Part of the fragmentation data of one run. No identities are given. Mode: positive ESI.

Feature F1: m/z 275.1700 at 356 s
[79.055: 141 | 91.055: 398 | 105.071: 1000 | 107.086: 109 | 117.071: 168 | 119.085: 491 | 119.092: 296 | 121.103: 112 | 131.084: 201 | 133.097: 218 | 133.105: 207 | 145.103: 204 | 147.121: 120 | 159.117: 115]

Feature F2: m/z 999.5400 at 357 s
[423.364: 1000 | 424.354: 112 | 424.369: 144 | 441.373: 122 | 677.440: 108 | 678.441: 146 | 738.796: 78 | 794.439: 42 | 796.260: 55 | 853.456: 56 | 853.481: 216 | 854.474: 145 | 974.429: 48 | 999.525: 323]

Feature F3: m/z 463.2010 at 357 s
[84.045: 26 | 128.034: 783 | 129.038: 28 | 155.014: 34 | 166.122: 48 | 172.042: 122 | 210.113: 189 | 211.124: 21 | 254.120: 1000 | 255.120: 42 | 255.132: 20 | 336.125: 324 | 337.131: 34]

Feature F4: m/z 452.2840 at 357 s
[95.063: 37 | 110.072: 455 | 114.093: 56 | 156.077: 1000 | 157.080: 55 | 323.155: 38 | 388.301: 108 | 389.306: 48 | 393.159: 40 | 393.203: 34 | 406.313: 39 | 416.296: 47 | 417.292: 40 | 434.302: 113]

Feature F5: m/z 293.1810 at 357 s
[79.053: 396 | 91.053: 460 | 91.059: 315 | 93.070: 293 | 95.087: 613 | 105.070: 304 | 105.076: 410 | 117.070: 429 | 119.089: 609 | 121.102: 709 | 145.100: 613 | 149.103: 1000 | 176.115: 346 | 235.130: 407]

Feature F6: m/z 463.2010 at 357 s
[127.020: 30 | 128.034: 724 | 129.038: 32 | 155.014: 34 | 166.123: 58 | 172.041: 121 | 209.025: 26 | 210.112: 176 | 211.116: 21 | 253.124: 21 | 254.120: 1000 | 255.123: 71 | 336.125: 328 | 337.128: 34]

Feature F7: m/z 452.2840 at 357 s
[109.109: 86 | 110.072: 951 | 111.079: 84 | 123.118: 91 | 156.078: 1000 | 157.078: 79 | 170.117: 96 | 177.136: 121 | 215.184: 96 | 263.186: 85 | 381.681: 98 | 388.304: 136 | 434.301: 118 | 435.318: 98]

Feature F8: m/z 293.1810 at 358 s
[67.059: 406 | 79.055: 538 | 91.057: 890 | 105.068: 1000 | 105.075: 636 | 109.099: 400 | 117.069: 419 | 119.086: 531 | 121.066: 524 | 131.086: 508 | 133.103: 573 | 147.122: 385 | 149.094: 600 | 235.134: 803]

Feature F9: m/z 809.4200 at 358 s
[169.134: 465 | 271.112: 120 | 328.222: 908 | 329.223: 165 | 363.130: 134 | 633.393: 188 | 637.007: 286 | 706.849: 280 | 706.874: 152 | 707.362: 371 | 766.398: 122 | 778.079: 167 | 803.430: 120 | 809.410: 1000]

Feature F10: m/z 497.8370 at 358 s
[114.093: 1000 | 196.170: 117 | 210.149: 250 | 213.201: 106 | 228.160: 174 | 268.216: 200 | 296.240: 219 | 296.751: 100 | 304.757: 107 | 322.251: 169 | 341.243: 116 | 352.792: 200 | 378.314: 97 | 397.305: 131]

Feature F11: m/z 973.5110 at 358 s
[435.320: 144 | 453.339: 713 | 454.344: 79 | 455.352: 476 | 456.349: 88 | 471.349: 1000 | 472.352: 307 | 473.355: 156 | 473.374: 76 | 629.371: 206 | 631.397: 125 | 649.398: 91 | 827.455: 139 | 973.501: 84]

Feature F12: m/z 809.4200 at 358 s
[169.134: 123 | 197.123: 91 | 197.133: 73 | 271.105: 61 | 328.228: 256 | 633.379: 144 | 634.389: 61 | 690.364: 63 | 700.698: 62 | 706.833: 70 | 707.359: 74 | 738.435: 78 | 756.080: 65 | 809.415: 1000]

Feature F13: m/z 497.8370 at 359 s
[114.092: 1000 | 209.169: 113 | 210.159: 88 | 228.161: 196 | 266.217: 85 | 268.214: 275 | 284.222: 98 | 296.250: 123 | 304.757: 98 | 324.763: 166 | 326.289: 102 | 352.790: 119 | 353.287: 192 | 353.296: 102]

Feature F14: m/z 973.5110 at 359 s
[437.344: 162 | 453.340: 293 | 455.354: 1000 | 456.366: 171 | 471.344: 260 | 471.363: 161 | 472.352: 92 | 473.359: 382 | 473.375: 184 | 474.366: 129 | 629.375: 99 | 631.384: 240 | 649.382: 100 | 649.405: 83]

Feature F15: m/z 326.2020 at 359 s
[79.052: 56 | 97.102: 43 | 100.109: 85 | 107.087: 164 | 112.079: 51 | 124.113: 647 | 125.094: 55 | 125.104: 53 | 135.081: 46 | 142.129: 65 | 152.107: 1000 | 152.119: 169 | 163.119: 71 | 171.122: 56]

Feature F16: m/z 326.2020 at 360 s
[83.086: 99 | 91.055: 56 | 97.099: 74 | 107.089: 97 | 114.093: 106 | 124.113: 812 | 125.100: 60 | 126.130: 73 | 135.080: 101 | 152.107: 1000 | 153.111: 102 | 159.088: 64 | 245.128: 68 | 252.195: 55]

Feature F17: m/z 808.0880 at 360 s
[130.068: 173 | 159.090: 87 | 159.099: 118 | 169.133: 219 | 197.129: 395 | 198.134: 67 | 328.224: 1000 | 329.225: 65 | 329.240: 73 | 689.372: 62 | 689.687: 100 | 698.686: 78 | 699.024: 84 | 731.388: 66]

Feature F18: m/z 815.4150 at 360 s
[169.139: 22 | 328.228: 40 | 650.881: 36 | 651.371: 34 | 706.360: 28 | 771.724: 36 | 772.065: 23 | 772.409: 23 | 781.717: 30 | 781.752: 33 | 782.058: 32 | 782.086: 48 | 809.748: 33 | 815.420: 1000]

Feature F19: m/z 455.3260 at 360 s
[95.084: 216 | 119.087: 224 | 121.106: 307 | 133.102: 230 | 135.117: 208 | 147.118: 208 | 175.154: 499 | 187.149: 242 | 191.179: 239 | 201.161: 255 | 217.196: 213 | 425.347: 209 | 437.346: 1000 | 438.339: 251]

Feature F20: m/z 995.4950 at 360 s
[824.277: 9 | 995.482: 1000]

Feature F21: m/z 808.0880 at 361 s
[70.066: 87 | 130.068: 105 | 159.092: 305 | 169.135: 303 | 197.128: 359 | 328.224: 1000 | 329.220: 69 | 329.233: 73 | 683.681: 81 | 689.359: 116 | 689.689: 158 | 690.009: 60 | 690.030: 54 | 699.019: 141]

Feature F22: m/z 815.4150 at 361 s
[593.311: 44 | 650.875: 47 | 651.375: 46 | 696.704: 32 | 771.396: 48 | 771.734: 76 | 772.052: 38 | 781.418: 41 | 781.444: 35 | 781.746: 58 | 782.066: 63 | 809.423: 40 | 809.749: 58 | 815.419: 1000]

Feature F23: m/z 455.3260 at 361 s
[109.101: 435 | 147.114: 434 | 159.119: 393 | 175.146: 522 | 189.168: 480 | 201.161: 1000 | 203.179: 598 | 231.179: 414 | 233.155: 719 | 373.126: 563 | 425.346: 685 | 437.333: 774 | 437.351: 889 | 438.356: 717]

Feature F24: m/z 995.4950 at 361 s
[207.061: 6 | 341.253: 5 | 576.273: 6 | 625.148: 5 | 626.443: 15 | 673.404: 6 | 674.386: 5 | 737.400: 5 | 820.406: 5 | 873.303: 10 | 873.429: 15 | 886.132: 6 | 979.264: 6 | 995.481: 1000]

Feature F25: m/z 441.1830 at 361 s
[100.115: 246 | 112.110: 289 | 114.093: 722 | 149.028: 198 | 171.104: 225 | 197.078: 607 | 210.150: 563 | 211.097: 733 | 228.160: 189 | 231.118: 198 | 253.107: 800 | 266.208: 191 | 267.122: 1000 | 326.283: 225]

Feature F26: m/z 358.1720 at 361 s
[107.092: 97 | 112.111: 82 | 121.027: 106 | 133.084: 77 | 135.081: 858 | 136.082: 102 | 152.079: 96 | 247.099: 1000 | 248.092: 205 | 248.105: 92 | 248.115: 90 | 259.152: 111 | 276.124: 354 | 277.138: 98]

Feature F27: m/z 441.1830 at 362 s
[112.112: 263 | 114.093: 450 | 123.083: 244 | 148.062: 373 | 166.126: 260 | 196.172: 389 | 197.080: 382 | 209.166: 268 | 210.151: 594 | 211.094: 1000 | 267.115: 341 | 267.127: 785 | 295.226: 250 | 397.324: 296]

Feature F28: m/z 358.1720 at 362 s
[135.081: 742 | 135.110: 128 | 169.068: 101 | 196.141: 111 | 247.097: 1000 | 248.100: 334 | 259.139: 121 | 271.119: 105 | 276.123: 142 | 277.160: 113 | 300.161: 95 | 317.140: 119 | 318.155: 113 | 341.222: 99]

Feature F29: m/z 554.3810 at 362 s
[114.092: 1000 | 196.168: 335 | 210.151: 676 | 228.157: 329 | 228.166: 352 | 296.242: 255 | 324.758: 289 | 341.246: 652 | 352.793: 428 | 353.299: 201 | 359.802: 246 | 425.326: 326 | 481.866: 399 | 482.362: 438]

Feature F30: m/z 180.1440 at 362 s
[67.054: 346 | 77.039: 549 | 79.054: 1000 | 82.065: 344 | 91.053: 632 | 93.072: 670 | 95.088: 862 | 96.082: 443 | 98.962: 440 | 108.081: 577 | 110.096: 433 | 121.103: 440 | 122.095: 664 | 136.113: 453]

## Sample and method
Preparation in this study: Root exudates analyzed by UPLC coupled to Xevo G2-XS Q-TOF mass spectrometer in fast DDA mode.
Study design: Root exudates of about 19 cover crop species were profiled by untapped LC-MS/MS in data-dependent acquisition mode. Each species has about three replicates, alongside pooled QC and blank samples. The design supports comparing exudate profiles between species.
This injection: run type: pooled QC
Study: CoverCrop RootExudates LCMS/MS DDA
Tags: cover crops
